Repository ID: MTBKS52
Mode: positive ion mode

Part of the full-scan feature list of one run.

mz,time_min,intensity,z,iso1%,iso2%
594.595,16.88,5.4e1,-,-,-
632.613,16.88,4.4e1,-,-,-
648.633,16.88,2.9e1,-,-,-
129.995,16.88,1.4e1,-,-,-
521.502,16.88,1.4e1,-,-,-
619.607,16.89,3.1e1,-,-,-
520.488,16.89,1.9e1,-,-,-
539.543,16.89,1.6e1,-,-,-
600.548,16.89,1.4e1,-,-,-
339.350,16.89,1.3e1,-,-,-
592.581,16.90,5.7e1,-,-,-
552.554,16.90,4.1e1,-,-,-
536.532,16.90,3.4e1,-,-,-
581.579,16.90,2.7e1,-,-,-
642.600,16.90,2.2e1,-,-,-
522.491,16.90,2.1e1,-,-,-
512.519,16.90,1.8e1,-,-,-
654.596,16.90,1.7e1,1,65,-
236.978,16.90,1.5e1,-,-,-
547.502,16.90,1.1e1,-,-,-
630.600,16.90,3.0e1,-,-,-
658.625,16.90,2.8e1,-,-,-
635.626,16.90,2.6e1,-,-,-
540.539,16.90,2.6e1,-,-,-
621.606,16.90,2.2e1,-,-,-
652.660,16.90,1.8e1,-,-,-
706.710,16.90,1.5e1,-,-,-
646.635,16.91,3.0e1,-,-,-
649.638,16.91,2.3e1,-,-,-
526.541,16.91,2.3e1,-,-,-
690.693,16.91,2.0e1,-,-,-
628.569,16.91,1.8e1,-,-,-
535.496,16.91,1.7e1,-,-,-
102.097,16.91,1.4e1,-,-,-
610.625,16.92,3.2e1,-,-,-
623.652,16.92,1.7e1,-,-,-
672.644,16.93,2.7e1,-,-,-
553.562,16.93,2.0e1,-,-,-
684.631,16.93,1.7e1,-,-,-
509.495,16.93,1.2e1,-,-,-
580.580,16.94,5.2e1,-,-,-
576.544,16.94,3.0e1,-,-,-
526.419,16.94,1.2e1,-,-,-
559.514,16.94,1.1e1,-,-,-
567.577,16.95,2.0e1,-,-,-
700.693,16.95,1.7e1,-,-,-
611.622,16.95,1.7e1,-,-,-
531.410,16.95,1.6e1,-,-,-
715.188,16.95,1.4e1,-,-,-
568.582,16.95,5.0e1,-,-,-
664.676,16.95,3.0e1,-,-,-
579.577,16.95,2.7e1,-,-,-
660.648,16.95,2.6e1,-,-,-
638.651,16.95,2.4e1,-,-,-
443.337,16.95,1.8e1,-,-,-
728.717,16.95,1.1e1,-,-,-
632.600,16.96,3.7e1,-,-,-
616.577,16.96,2.7e1,-,-,-
510.516,16.96,2.4e1,-,-,-
539.537,16.96,2.0e1,-,-,-
586.555,16.96,1.5e1,-,-,-
392.310,16.98,2.5e1,-,-,-
278.220,16.98,1.4e1,-,-,-
438.275,16.99,3.7e1,-,-,-
674.650,16.99,2.2e1,-,-,-
658.641,16.99,1.8e1,-,-,-
390.296,16.99,1.1e1,-,-,-
193.162,17.00,4.8e1,-,-,-
211.173,17.00,3.0e1,-,-,-
175.152,17.00,2.5e1,-,-,-
698.662,17.00,2.4e1,-,-,-
376.323,17.01,2.2e1,-,-,-
486.270,17.01,1.5e1,-,-,-
508.496,17.01,2.3e1,-,-,-
414.296,17.01,1.3e1,-,-,-
543.457,17.01,1.0e1,-,-,-
637.639,17.02,2.4e1,-,-,-
582.601,17.03,3.7e1,-,-,-
702.696,17.03,1.9e1,-,-,-
504.461,17.03,1.5e1,-,-,-
555.567,17.04,1.6e1,-,-,-
701.686,17.04,1.1e1,-,-,-
158.967,17.04,1.1e1,-,-,-
636.643,17.05,4.8e1,-,-,-
642.601,17.05,3.3e1,-,-,-
607.585,17.05,3.0e1,-,-,-
487.372,17.05,2.8e1,-,-,-
686.655,17.05,2.3e1,-,-,-
647.632,17.05,2.1e1,-,-,-
129.997,17.05,1.9e1,-,-,-
182.196,17.06,3.3e1,-,-,-
635.632,17.06,3.1e1,-,-,-
715.206,17.06,1.1e1,-,-,-
610.211,17.06,1.1e1,-,-,-
391.287,17.06,4.2e1,-,-,-
562.528,17.06,3.9e1,-,-,-
602.563,17.06,3.6e1,-,-,-
491.428,17.06,1.9e1,-,-,-
102.090,17.06,1.7e1,-,-,-
708.705,17.06,1.4e1,-,-,-
656.613,17.07,2.8e1,-,-,-
605.577,17.07,2.5e1,-,-,-
566.570,17.08,5.8e1,-,-,-
102.129,17.08,4.1e1,-,-,-
577.551,17.08,2.6e1,-,-,-
494.473,17.08,2.3e1,-,-,-
645.610,17.08,2.1e1,-,-,-
484.491,17.08,1.8e1,-,-,-
529.457,17.08,1.7e1,-,-,-
557.463,17.08,1.6e1,-,-,-
691.701,17.08,1.5e1,-,-,-
507.459,17.08,1.3e1,-,-,-
486.260,17.08,1.1e1,-,-,-
574.535,17.09,3.1e1,-,-,-
617.592,17.09,2.7e1,-,-,-
217.111,17.09,2.5e1,-,-,-
534.498,17.09,2.2e1,-,-,-
665.669,17.09,2.1e1,-,-,-
105.960,17.09,1.4e1,-,-,-
709.732,17.09,1.3e1,-,-,-
648.647,17.10,5.4e1,-,-,-
646.629,17.10,4.8e1,-,-,-
660.647,17.10,4.4e1,-,-,-
644.614,17.10,4.0e1,-,-,-
399.316,17.10,2.6e1,-,-,-
603.563,17.10,2.6e1,-,-,-
544.494,17.10,1.5e1,-,-,-
111.020,17.10,1.5e1,-,-,-
422.386,17.10,1.1e1,-,-,-
737.559,17.10,1.0e1,-,-,-
616.579,17.11,4.4e1,-,-,-
632.618,17.11,4.3e1,-,-,-
579.557,17.11,3.7e1,-,-,-
649.637,17.11,3.0e1,-,-,-
597.615,17.11,2.4e1,-,-,-
570.479,17.12,3.1e1,-,-,-
609.624,17.12,2.9e1,-,-,-
743.491,17.12,1.6e1,-,-,-
744.738,17.12,1.1e1,-,-,-
765.546,17.12,5.6e1,-,-,-
568.581,17.12,5.5e1,-,-,-
582.599,17.12,5.3e1,-,-,-
694.498,17.12,4.3e1,-,-,-
441.308,17.12,2.8e1,1,43,-
496.486,17.12,2.7e1,-,-,-
600.560,17.12,2.3e1,-,-,-
625.658,17.12,2.1e1,-,-,-
265.968,17.12,2.0e1,-,-,-
710.654,17.12,1.6e1,-,-,-
124.086,17.12,1.1e1,-,-,-
751.537,17.13,6.0e1,-,-,-
596.616,17.13,5.4e1,-,-,-
526.534,17.13,4.2e1,-,-,-
520.498,17.13,3.1e1,-,-,-
574.530,17.13,3.0e1,-,-,-
565.547,17.13,2.7e1,-,-,-
653.672,17.13,2.4e1,-,-,-
692.692,17.13,2.4e1,-,-,-
613.540,17.13,2.1e1,-,-,-
707.722,17.13,1.4e1,-,-,-
663.460,17.14,5.9e1,-,-,-
102.131,17.14,5.5e1,-,-,-
550.535,17.14,4.9e1,-,-,-
510.510,17.14,3.0e1,-,-,-
637.653,17.14,2.8e1,-,-,-
586.532,17.14,2.1e1,-,-,-
112.117,17.14,1.1e1,-,-,-
543.565,17.14,1.0e1,-,-,-
578.561,17.15,5.8e1,-,-,-
419.316,17.15,3.3e1,-,-,-
492.456,17.15,2.9e1,-,-,-
647.634,17.15,2.5e1,-,-,-
704.712,17.15,2.3e1,-,-,-
641.572,17.15,1.7e1,-,-,-
580.581,17.16,6.5e1,1,52,-
576.546,17.16,4.8e1,-,-,-
621.611,17.16,4.4e1,-,-,-
609.613,17.16,3.9e1,-,-,-
601.559,17.16,2.1e1,-,-,-
182.984,17.16,1.4e1,-,-,-
359.247,17.16,1.4e1,-,-,-
158.971,17.16,1.4e1,-,-,-
147.934,17.16,1.3e1,-,-,-
707.466,17.16,1.2e1,-,-,-
453.404,17.16,1.1e1,-,-,-
604.583,17.17,5.8e1,-,-,-
562.538,17.17,5.4e1,-,-,-
555.577,17.17,2.3e1,-,-,-
105.956,17.17,1.9e1,-,-,-
497.478,17.17,1.7e1,-,-,-
304.984,17.17,1.4e1,-,-,-
687.661,17.17,1.3e1,-,-,-
662.659,17.17,4.1e1,-,-,-
441.312,17.17,3.6e1,-,-,-
520.488,17.17,3.3e1,-,-,-
635.629,17.17,3.0e1,-,-,-
537.522,17.17,2.8e1,-,-,-
129.991,17.17,2.7e1,-,-,-
652.690,17.17,2.6e1,-,-,-
546.496,17.17,2.4e1,-,-,-
